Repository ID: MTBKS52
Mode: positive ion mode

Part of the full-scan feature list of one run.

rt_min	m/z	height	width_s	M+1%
1.91	219.139	3.6e1	4	-
1.91	159.028	2.0e1	8	-
1.92	130.971	3.6e1	3	-
1.92	221.092	2.1e1	6	-
1.92	279.098	1.9e1	3	-
1.92	111.021	1.4e1	4	-
1.93	241.157	5.8e1	7	-
1.93	169.013	3.4e1	2	-
1.93	247.128	3.2e1	3	-
1.93	142.051	2.5e1	6	-
1.93	210.040	1.3e1	5	-
1.94	188.057	1.9e1	6	-
1.94	143.963	1.5e1	3	-
1.97	349.070	5.3e1	4	-
1.98	260.163	3.8e1	6	-
1.99	411.014	2.2e1	2	-
2.00	219.134	3.6e1	2	-
2.00	121.067	2.3e1	4	-
2.00	114.972	1.6e1	5	-
2.02	113.963	3.6e1	6	-
2.02	702.126	1.4e1	3	-
2.03	649.221	1.6e1	5	-
2.04	116.072	3.1e1	5	-
2.05	258.150	2.8e1	4	-
2.05	780.303	2.0e1	5	-
2.05	474.226	1.7e1	6	-
2.05	322.080	1.4e1	3	-
2.06	385.252	1.9e1	4	-
2.07	186.079	1.8e1	4	-
2.08	435.206	1.5e1	3	-
2.11	241.157	3.6e1	7	-
2.11	239.106	2.0e1	5	-
2.11	143.119	1.5e1	4	-
2.12	261.144	3.1e1	3	-
2.12	145.931	1.7e1	6	-
2.12	316.149	1.4e1	4	-
2.14	184.062	2.7e1	3	-
2.14	307.081	1.5e1	6	-
2.15	251.107	1.4e1	4	-
2.16	186.958	2.4e1	5	-
2.16	422.117	3.0e1	3	-
2.16	307.081	1.5e1	6	-
2.17	203.140	2.5e1	3	-
2.18	384.012	1.8e1	3	-
2.19	141.962	5.6e1	29	-
2.19	478.112	3.3e1	5	-
2.19	145.051	1.3e1	4	-
2.21	128.954	4.9e1	19	-
2.21	203.083	3.2e1	3	-
2.21	221.094	2.5e1	4	-
2.21	481.109	2.4e1	4	-
2.21	175.088	2.0e1	3	-
2.22	568.140	5.1e1	4	-
2.22	113.965	6.0e1	46	-
2.23	416.129	1.7e1	5	-
2.24	150.057	3.8e1	4	-
2.24	173.080	2.3e1	3	-
2.24	111.024	1.7e1	5	-
2.25	574.138	1.5e1	5	-
2.27	143.959	1.5e1	4	-
2.28	203.140	5.4e1	4	-
2.32	356.019	3.2e1	4	22
2.32	140.047	2.3e1	4	-
2.33	303.149	2.6e1	2	-
2.33	325.092	1.6e1	5	-
2.33	189.125	4.2e1	3	-
2.33	388.225	2.6e1	5	-
2.33	114.969	1.8e1	5	-
2.34	111.021	2.6e1	6	-
2.36	283.130	6.2e1	4	-
2.38	186.960	2.7e1	6	-
2.38	374.107	5.3e1	3	-
2.38	128.952	4.5e1	19	-
2.39	145.934	1.4e1	3	-
2.40	217.157	5.4e1	3	-
2.40	215.144	2.7e1	6	-
2.40	271.071	1.4e1	5	-
2.42	111.018	2.4e1	9	-
2.43	535.130	2.8e1	3	-
2.43	321.092	2.8e1	4	-
2.46	169.055	2.3e1	5	-
2.48	368.146	1.5e1	3	-
2.49	443.148	1.8e1	4	-
2.50	115.967	1.6e1	25	-
2.51	189.958	3.5e1	3	-
2.53	171.028	3.2e1	4	-
2.53	279.099	3.0e1	4	-
2.54	219.967	5.3e1	5	-
2.54	345.216	1.5e1	3	-
2.54	139.023	1.5e1	5	-
2.56	149.062	5.0e1	4	-
2.56	103.055	4.5e1	3	-
2.56	322.208	2.7e1	3	-
2.56	549.152	1.7e1	2	-
2.57	745.377	2.9e1	5	-
2.60	179.068	4.2e1	2	-
2.61	311.125	4.4e1	2	-
2.61	344.080	3.5e1	5	-
2.63	368.098	5.9e1	3	-
2.65	186.961	3.2e1	16	-
2.66	404.150	3.3e1	2	-
2.66	422.155	2.5e1	3	-
2.67	382.177	4.7e1	4	-
2.67	169.050	2.6e1	4	-
2.67	195.126	2.5e1	3	-
2.68	261.042	4.1e1	4	-
2.68	155.037	3.1e1	4	-
2.70	282.157	2.6e1	2	-
2.71	422.167	3.3e1	4	-
2.76	331.205	1.4e1	6	-
2.77	141.960	4.9e1	17	-
2.77	246.147	4.0e1	3	-
2.79	220.056	1.6e1	2	-
2.80	260.162	5.3e1	3	-
2.80	159.033	4.7e1	4	-
2.80	243.137	3.0e1	3	-
2.80	231.968	1.7e1	8	-
2.82	128.953	6.0e1	58	-
2.83	186.958	3.1e1	9	-
2.87	132.102	3.6e1	3	-
2.87	254.084	1.3e1	5	-
2.90	158.003	1.5e1	6	-
2.91	130.968	6.3e1	99	-
2.91	231.173	5.1e1	4	-
2.91	141.962	5.0e1	11	-
2.92	235.147	5.3e1	3	-
2.92	363.165	4.6e1	4	-
2.92	186.962	3.0e1	9	-
2.93	350.062	2.3e1	4	-
2.94	342.217	2.4e1	4	-
2.94	314.185	1.9e1	3	-
2.94	145.930	1.4e1	8	-
2.95	359.228	1.6e1	4	-
2.99	114.971	1.4e1	7	-
3.00	235.063	2.4e1	3	-
3.04	146.062	2.3e1	3	-
3.08	700.163	2.7e1	2	-
3.09	111.019	3.2e1	26	-
3.10	229.156	6.5e1	9	-
3.11	253.120	5.0e1	3	-
3.12	186.961	3.7e1	11	-
3.12	295.171	1.8e1	4	-
3.13	157.083	2.0e1	2	-
3.13	145.930	1.5e1	3	-
3.14	112.959	1.4e1	2	-
3.15	139.986	1.3e1	4	-
3.15	332.183	3.8e1	2	-
3.16	113.965	6.0e1	62	-
3.16	886.224	4.7e1	3	39
3.21	303.142	3.4e1	5	-
3.21	223.107	2.8e1	3	-
3.21	209.093	2.1e1	4	-
3.22	146.061	5.4e1	2	-
3.24	207.065	2.6e1	3	-
3.25	411.088	4.8e1	4	-
3.25	427.066	2.6e1	2	-
3.25	165.058	1.8e1	2	-
3.26	787.192	4.9e1	3	-
3.26	237.126	4.2e1	3	-
3.27	166.085	2.1e1	5	-
3.29	727.208	5.2e1	3	-
3.29	728.224	2.0e1	4	-
3.29	342.216	1.5e1	3	-
3.31	111.984	2.3e1	7	-
3.33	277.117	5.3e1	3	-
3.33	141.961	4.7e1	50	-
3.33	295.122	2.7e1	4	-
3.33	170.056	1.6e1	4	-
3.34	514.064	1.5e1	2	-
3.37	573.258	3.5e1	3	-
3.39	599.161	4.4e1	5	-
3.39	186.957	3.9e1	11	-
3.39	916.241	2.1e1	3	-
3.40	186.960	3.8e1	7	-
3.40	581.142	3.4e1	4	-
3.41	661.106	3.0e1	3	-
3.42	551.925	3.0e1	3	73
3.44	111.020	3.4e1	11	-
3.45	111.980	2.3e1	3	-
3.46	147.048	1.8e1	5	-
3.48	303.151	2.4e1	4	-
3.48	788.242	2.8e1	4	-
3.50	112.959	1.4e1	6	-
3.52	583.165	3.0e1	4	-
3.53	591.203	1.4e1	3	-
3.54	114.972	1.4e1	12	-
3.55	115.966	1.7e1	7	-
3.55	145.931	1.7e1	5	-
3.56	559.136	3.3e1	3	-
3.56	379.069	3.1e1	3	-
3.56	263.142	1.9e1	5	-
3.56	169.984	1.6e1	9	-
3.56	437.185	1.6e1	4	-
3.57	127.076	6.4e1	3	-
3.57	117.090	6.3e1	2	-
3.57	457.118	5.8e1	4	-
3.57	163.098	5.3e1	3	-
3.57	233.986	3.7e1	2	-
3.57	342.179	2.6e1	4	-
3.57	558.135	1.6e1	3	-
